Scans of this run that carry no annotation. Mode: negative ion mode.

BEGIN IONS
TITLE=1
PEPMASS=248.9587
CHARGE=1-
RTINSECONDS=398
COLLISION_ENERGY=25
110.929 11
112.984 999
136.908 20
152.916 17
154.972 11
168.031 11
180.910 269
180.971 15
198.922 13
220.903 11
END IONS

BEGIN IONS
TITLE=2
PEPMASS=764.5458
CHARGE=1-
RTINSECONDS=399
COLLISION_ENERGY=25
84.949 42
143.076 37
360.104 35
386.898 35
428.386 34
533.153 33
602.868 39
764.546 999
END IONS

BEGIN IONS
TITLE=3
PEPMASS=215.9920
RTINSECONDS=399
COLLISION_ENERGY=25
144.007 22
215.992 999
END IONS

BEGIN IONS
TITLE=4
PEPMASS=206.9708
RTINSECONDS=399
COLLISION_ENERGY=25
110.931 12
118.991 150
121.028 36
139.000 19
161.044 15
162.981 999
163.075 18
164.894 12
206.971 441
END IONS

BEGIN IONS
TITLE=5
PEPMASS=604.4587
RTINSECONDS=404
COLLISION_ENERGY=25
350.234 42
392.247 17
548.459 16
604.459 999
END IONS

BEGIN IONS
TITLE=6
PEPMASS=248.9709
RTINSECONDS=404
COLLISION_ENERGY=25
112.984 999
136.908 29
152.916 11
180.910 282
180.971 15
198.921 19
248.971 801
END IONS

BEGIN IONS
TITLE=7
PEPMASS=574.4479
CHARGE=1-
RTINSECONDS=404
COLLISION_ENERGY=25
143.607 12
574.447 999
END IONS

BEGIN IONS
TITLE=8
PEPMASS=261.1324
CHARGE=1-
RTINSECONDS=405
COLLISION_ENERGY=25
90.932 49
125.095 492
126.903 215
146.922 51
162.979 47
187.095 999
214.925 167
215.243 42
261.133 534
END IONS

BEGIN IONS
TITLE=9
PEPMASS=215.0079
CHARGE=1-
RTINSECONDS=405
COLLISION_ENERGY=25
214.958 8
215.008 999
215.127 6
END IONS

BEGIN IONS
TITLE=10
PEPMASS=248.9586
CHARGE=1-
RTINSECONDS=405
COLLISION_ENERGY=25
112.984 999
136.908 25
152.916 14
154.971 13
180.910 273
180.971 20
198.921 10
220.903 11
END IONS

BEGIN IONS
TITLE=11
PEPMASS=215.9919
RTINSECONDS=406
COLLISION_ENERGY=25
144.007 23
215.992 999
END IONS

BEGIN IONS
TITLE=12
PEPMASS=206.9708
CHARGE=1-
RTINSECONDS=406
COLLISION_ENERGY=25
118.991 160
121.028 27
138.999 13
161.045 17
162.981 999
163.075 11
164.894 19
206.971 450
END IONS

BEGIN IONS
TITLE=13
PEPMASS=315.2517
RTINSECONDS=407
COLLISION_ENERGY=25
98.967 14
110.930 18
112.984 30
135.927 14
139.933 15
178.955 29
228.113 14
246.884 21
246.942 42
250.821 14
287.220 24
291.679 16
297.242 15
315.252 999
END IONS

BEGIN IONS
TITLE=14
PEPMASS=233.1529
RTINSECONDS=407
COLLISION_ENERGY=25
97.064 201
100.924 57
116.919 61
136.931 87
159.064 402
164.926 390
165.039 46
169.101 28
176.941 47
186.945 64
188.941 100
233.153 999
END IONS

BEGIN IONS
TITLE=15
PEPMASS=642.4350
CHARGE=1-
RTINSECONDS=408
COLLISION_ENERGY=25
83.996 19
107.859 16
477.539 19
574.448 999
642.432 34
END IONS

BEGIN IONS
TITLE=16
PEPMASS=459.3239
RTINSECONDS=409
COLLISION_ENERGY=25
102.955 18
171.902 18
174.954 25
186.927 44
254.915 138
322.903 49
360.418 22
459.323 999
END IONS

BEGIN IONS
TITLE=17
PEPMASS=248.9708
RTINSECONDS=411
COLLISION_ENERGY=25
112.984 875
136.908 15
180.910 242
198.921 13
248.971 999
END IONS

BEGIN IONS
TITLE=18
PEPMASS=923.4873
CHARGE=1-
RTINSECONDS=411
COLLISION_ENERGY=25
112.984 90
152.994 88
179.803 61
179.876 53
241.009 247
253.216 138
303.230 194
551.258 136
855.327 89
855.498 999
END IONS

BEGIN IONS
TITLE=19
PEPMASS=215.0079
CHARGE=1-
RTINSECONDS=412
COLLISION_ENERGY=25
214.959 9
215.008 999
END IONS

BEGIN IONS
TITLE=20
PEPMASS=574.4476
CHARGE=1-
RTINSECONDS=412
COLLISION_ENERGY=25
574.448 999
574.658 6
END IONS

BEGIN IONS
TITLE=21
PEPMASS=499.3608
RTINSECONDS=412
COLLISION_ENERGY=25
97.064 75
110.935 94
125.095 811
158.976 217
174.954 84
187.095 585
226.964 180
243.121 438
250.897 98
255.231 999
261.133 445
294.884 357
301.151 60
304.911 68
312.312 67
338.882 77
360.805 78
499.363 538
END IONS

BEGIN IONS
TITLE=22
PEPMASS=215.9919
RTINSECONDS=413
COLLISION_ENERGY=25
144.007 20
215.991 999
END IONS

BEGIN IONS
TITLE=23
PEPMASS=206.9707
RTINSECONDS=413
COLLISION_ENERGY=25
118.991 162
121.028 33
161.044 22
162.981 999
163.075 14
164.893 25
168.017 10
206.971 457
END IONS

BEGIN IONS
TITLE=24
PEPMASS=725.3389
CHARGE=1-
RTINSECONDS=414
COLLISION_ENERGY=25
84.920 15
112.984 47
126.903 999
183.191 17
190.952 15
248.957 29
268.200 18
300.904 17
384.871 29
452.856 26
END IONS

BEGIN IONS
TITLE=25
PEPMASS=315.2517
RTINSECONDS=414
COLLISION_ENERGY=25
112.984 30
126.965 13
139.852 13
144.895 14
160.863 14
178.896 25
178.956 26
198.209 13
246.884 24
246.942 37
287.220 23
297.241 16
315.252 999
END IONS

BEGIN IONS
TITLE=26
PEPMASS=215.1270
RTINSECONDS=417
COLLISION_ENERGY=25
214.958 8
215.008 999
215.047 7
215.056 6
215.126 6
END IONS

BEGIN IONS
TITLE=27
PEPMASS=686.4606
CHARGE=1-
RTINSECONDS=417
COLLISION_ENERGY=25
175.074 12
343.002 11
618.474 999
618.641 15
END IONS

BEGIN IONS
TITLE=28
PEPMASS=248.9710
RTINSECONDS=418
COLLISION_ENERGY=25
103.938 9
110.935 9
112.984 936
136.908 22
154.971 11
180.910 296
198.922 18
227.211 28
248.971 999
END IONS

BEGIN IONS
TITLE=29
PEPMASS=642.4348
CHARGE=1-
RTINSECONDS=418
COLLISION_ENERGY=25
110.929 39
186.154 30
296.267 33
447.411 31
547.892 33
574.448 999
END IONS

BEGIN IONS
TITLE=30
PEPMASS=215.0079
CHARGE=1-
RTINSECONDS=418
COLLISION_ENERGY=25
214.969 5
215.008 999
215.047 6
215.057 9
END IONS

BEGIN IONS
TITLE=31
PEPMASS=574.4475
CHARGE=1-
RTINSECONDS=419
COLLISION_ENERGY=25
143.608 11
574.447 999
END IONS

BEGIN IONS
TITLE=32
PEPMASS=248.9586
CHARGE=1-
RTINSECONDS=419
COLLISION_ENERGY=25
112.984 999
136.908 18
152.916 11
168.030 11
180.910 274
198.920 16
END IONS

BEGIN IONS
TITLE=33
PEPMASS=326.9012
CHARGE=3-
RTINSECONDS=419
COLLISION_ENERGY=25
102.947 168
112.984 39
146.937 999
174.954 70
190.926 855
258.916 51
301.538 41
332.955 35
370.321 33
523.288 34
624.227 34
837.454 43
END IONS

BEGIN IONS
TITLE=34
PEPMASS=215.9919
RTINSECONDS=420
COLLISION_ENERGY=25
144.007 23
215.992 999
END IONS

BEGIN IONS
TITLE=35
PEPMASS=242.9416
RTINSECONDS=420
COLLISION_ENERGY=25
110.023 16
146.959 278
174.954 999
225.148 12
END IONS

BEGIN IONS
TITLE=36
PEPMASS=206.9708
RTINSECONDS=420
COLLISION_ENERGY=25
75.001 12
118.991 150
121.028 34
138.999 19
161.043 15
162.981 999
163.075 13
163.110 11
164.894 16
206.971 435
END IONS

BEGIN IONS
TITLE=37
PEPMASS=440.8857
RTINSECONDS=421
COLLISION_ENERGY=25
89.042 78
158.977 169
174.954 920
304.912 999
355.317 74
END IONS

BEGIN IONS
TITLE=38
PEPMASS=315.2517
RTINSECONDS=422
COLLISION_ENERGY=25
112.984 34
136.952 14
178.896 19
178.946 25
225.252 14
246.881 15
246.941 38
269.211 14
287.220 27
297.239 17
315.252 999
END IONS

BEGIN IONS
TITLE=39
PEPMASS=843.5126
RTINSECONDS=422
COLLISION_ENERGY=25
96.109 147
96.968 160
109.104 124
110.936 139
168.049 135
185.152 179
231.209 148
276.976 131
281.246 250
303.233 999
305.249 806
327.232 347
329.248 787
598.506 165
722.007 155
843.511 645
END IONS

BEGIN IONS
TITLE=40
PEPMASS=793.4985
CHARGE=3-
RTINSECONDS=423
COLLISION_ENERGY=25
77.070 46
77.111 41
88.733 50
98.272 58
152.528 47
231.049 47
248.958 75
255.231 757
283.241 182
327.231 710
793.498 999
END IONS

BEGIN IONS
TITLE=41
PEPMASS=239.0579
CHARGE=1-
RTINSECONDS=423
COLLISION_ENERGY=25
91.020 23
96.959 70
102.875 22
102.955 430
112.984 26
126.903 109
151.856 25
170.882 53
171.010 30
195.137 90
195.176 28
218.222 26
223.026 999
END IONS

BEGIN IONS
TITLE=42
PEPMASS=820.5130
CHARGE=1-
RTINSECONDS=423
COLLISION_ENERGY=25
249.184 357
259.236 91
279.230 679
280.234 324
303.231 999
305.246 183
306.250 90
329.246 229
330.249 325
379.711 78
760.483 344
820.521 400
END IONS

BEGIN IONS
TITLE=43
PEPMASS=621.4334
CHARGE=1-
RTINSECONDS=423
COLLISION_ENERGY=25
176.042 886
182.168 931
393.210 999
END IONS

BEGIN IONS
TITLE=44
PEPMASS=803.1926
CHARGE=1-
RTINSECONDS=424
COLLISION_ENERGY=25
91.020 131
149.008 114
165.039 945
202.077 120
223.026 999
239.057 436
END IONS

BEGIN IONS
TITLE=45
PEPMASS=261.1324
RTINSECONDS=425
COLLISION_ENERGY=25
125.095 346
126.903 144
146.922 40
187.096 999
214.926 151
261.133 429
END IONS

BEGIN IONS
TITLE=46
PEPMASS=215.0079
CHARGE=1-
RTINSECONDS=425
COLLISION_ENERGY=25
214.958 8
215.008 999
215.047 7
215.056 6
215.126 6
END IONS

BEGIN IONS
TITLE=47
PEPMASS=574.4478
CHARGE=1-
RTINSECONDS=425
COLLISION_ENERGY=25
89.120 7
104.893 7
230.784 6
259.929 6
465.793 6
574.448 999
END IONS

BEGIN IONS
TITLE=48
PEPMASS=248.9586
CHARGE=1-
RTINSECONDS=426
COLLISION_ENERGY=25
112.984 999
136.908 26
152.916 11
154.972 11
180.911 267
180.971 15
198.922 20
END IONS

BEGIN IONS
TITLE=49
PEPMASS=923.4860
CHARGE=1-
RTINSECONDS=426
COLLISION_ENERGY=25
95.055 50
110.939 32
126.904 39
147.075 32
152.994 77
241.010 168
255.230 153
257.228 38
301.216 147
371.142 40
391.222 100
553.277 83
719.110 38
855.497 999
END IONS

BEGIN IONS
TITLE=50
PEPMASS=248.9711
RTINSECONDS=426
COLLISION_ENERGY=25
89.964 8
112.984 726
136.908 15
154.971 11
180.910 186
180.970 15
198.922 13
248.971 999
END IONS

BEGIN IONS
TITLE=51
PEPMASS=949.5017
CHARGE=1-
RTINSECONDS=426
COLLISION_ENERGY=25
97.945 46
121.027 41
161.987 42
168.052 49
241.009 165
279.231 188
303.229 195
328.993 103
415.223 113
577.274 71
881.512 999
END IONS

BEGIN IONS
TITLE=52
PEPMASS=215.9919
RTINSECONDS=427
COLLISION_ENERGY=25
144.007 24
215.992 999
END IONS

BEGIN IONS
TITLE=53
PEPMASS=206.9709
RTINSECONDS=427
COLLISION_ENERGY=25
118.991 145
121.027 21
162.981 999
163.111 11
164.894 32
206.971 435
END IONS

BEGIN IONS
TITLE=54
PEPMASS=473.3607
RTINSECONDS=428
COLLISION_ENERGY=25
105.018 324
133.075 26
146.936 34
190.927 65
473.360 999
END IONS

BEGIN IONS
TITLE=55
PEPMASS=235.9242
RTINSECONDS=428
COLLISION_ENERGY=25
80.308 108
82.469 123
87.923 181
89.650 100
91.867 110
103.919 999
110.937 117
117.354 103
126.227 142
145.928 136
146.936 181
155.630 107
166.319 105
168.026 379
178.564 111
190.925 221
231.578 154
235.924 129
END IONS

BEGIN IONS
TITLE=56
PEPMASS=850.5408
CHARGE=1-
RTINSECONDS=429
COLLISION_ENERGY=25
77.974 54
110.934 89
165.127 971
168.042 133
179.834 65
183.137 73
193.121 167
211.132 240
225.147 646
227.128 94
227.758 138
227.780 90
235.769 68
255.231 999
358.329 60
640.125 63
END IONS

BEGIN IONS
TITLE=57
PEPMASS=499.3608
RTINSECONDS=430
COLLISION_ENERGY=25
97.064 105
97.945 69
110.927 105
125.095 999
158.976 127
174.954 106
187.096 483
226.964 141
239.997 71
243.121 425
255.231 912
261.133 495
294.885 212
499.359 393
END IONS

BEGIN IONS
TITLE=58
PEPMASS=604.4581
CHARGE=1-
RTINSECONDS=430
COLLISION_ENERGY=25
88.936 8
144.902 8
151.111 12
151.123 8
318.338 9
333.727 9
501.952 10
594.977 11
604.458 999
END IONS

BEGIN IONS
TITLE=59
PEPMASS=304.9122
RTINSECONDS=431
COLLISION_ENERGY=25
93.982 17
107.935 18
120.896 20
130.981 22
146.937 19
146.959 159
158.977 77
173.785 16
174.954 999
248.920 21
304.911 50
END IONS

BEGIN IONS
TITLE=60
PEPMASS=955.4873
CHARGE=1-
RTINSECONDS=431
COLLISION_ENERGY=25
91.056 37
91.094 31
152.994 34
180.941 30
180.964 27
229.204 67
281.211 48
281.246 999
283.241 166
327.231 596
819.513 813
END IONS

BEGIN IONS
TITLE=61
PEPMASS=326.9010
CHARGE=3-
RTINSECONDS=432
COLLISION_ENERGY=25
93.352 48
98.266 62
102.947 124
135.532 49
146.899 61
146.937 999
168.797 50
174.954 78
190.926 937
233.510 56
240.177 52
258.916 57
301.536 73
END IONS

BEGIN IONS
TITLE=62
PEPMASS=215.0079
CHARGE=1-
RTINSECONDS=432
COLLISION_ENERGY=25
214.958 7
215.008 999
215.056 6
END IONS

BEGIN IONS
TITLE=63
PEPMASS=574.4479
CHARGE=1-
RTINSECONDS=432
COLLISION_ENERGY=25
98.266 17
229.376 22
378.233 16
574.447 999
END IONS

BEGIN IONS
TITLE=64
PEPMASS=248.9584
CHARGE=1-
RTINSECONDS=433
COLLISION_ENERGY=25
112.984 999
136.908 26
144.894 13
154.972 20
180.910 258
198.921 14
220.903 15
END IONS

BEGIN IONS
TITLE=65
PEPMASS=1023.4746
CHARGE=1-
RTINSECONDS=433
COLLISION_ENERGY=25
86.090 40
112.983 84
186.110 44
231.243 57
252.134 40
281.215 71
281.247 725
283.241 236
310.951 48
327.231 531
402.935 78
504.229 42
685.597 45
819.513 999
901.762 50
END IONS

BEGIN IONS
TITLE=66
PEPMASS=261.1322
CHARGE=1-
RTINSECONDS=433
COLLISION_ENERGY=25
125.095 389
126.903 142
144.905 44
187.096 999
214.925 82
258.182 40
261.133 557
END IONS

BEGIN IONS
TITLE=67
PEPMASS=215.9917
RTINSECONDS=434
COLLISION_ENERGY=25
144.007 19
172.002 5
215.992 999
END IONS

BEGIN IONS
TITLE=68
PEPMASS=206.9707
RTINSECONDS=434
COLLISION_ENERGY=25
118.991 157
121.028 22
139.000 13
161.044 12
162.981 999
163.075 14
164.894 25
206.971 500
END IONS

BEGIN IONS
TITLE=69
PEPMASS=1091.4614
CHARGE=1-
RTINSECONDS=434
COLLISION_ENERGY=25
110.934 115
112.984 189
230.768 124
251.140 82
281.247 561
283.241 122
327.230 448
719.745 88
819.512 999
992.403 82
END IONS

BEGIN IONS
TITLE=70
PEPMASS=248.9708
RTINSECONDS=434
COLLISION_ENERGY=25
112.984 818
136.908 16
139.882 11
180.911 211
200.040 11
202.190 11
213.164 12
248.971 999
END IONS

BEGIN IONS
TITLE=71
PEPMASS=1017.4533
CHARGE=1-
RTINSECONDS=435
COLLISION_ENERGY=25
236.946 472
304.932 254
310.982 519
311.893 262
328.994 999
384.848 241
575.223 718
593.216 521
621.212 413
734.287 253
857.459 433
881.510 788
END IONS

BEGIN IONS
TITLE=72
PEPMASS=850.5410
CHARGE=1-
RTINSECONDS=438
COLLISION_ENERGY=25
96.958 122
125.095 640
168.042 94
171.100 902
174.955 88
187.096 106
201.111 497
224.068 71
255.231 999
277.217 86
279.231 110
281.244 134
303.231 82
304.235 108
480.307 96
634.405 160
790.525 173
823.609 75
END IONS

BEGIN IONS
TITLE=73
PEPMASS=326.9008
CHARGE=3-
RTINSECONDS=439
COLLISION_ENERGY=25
102.947 180
146.937 999
163.506 50
174.955 61
190.926 847
227.705 81
227.726 55
280.855 51
301.549 96
475.558 53
629.886 56
823.008 64
END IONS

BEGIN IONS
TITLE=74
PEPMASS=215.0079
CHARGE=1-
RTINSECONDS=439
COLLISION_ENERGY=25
214.959 7
214.969 6
215.008 999
215.047 5
215.057 8
215.127 7
END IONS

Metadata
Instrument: Thermo Q Exactive Plus Orbitrap
Method: negative mode, reversed phase C18
Run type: pooled QC
Sample: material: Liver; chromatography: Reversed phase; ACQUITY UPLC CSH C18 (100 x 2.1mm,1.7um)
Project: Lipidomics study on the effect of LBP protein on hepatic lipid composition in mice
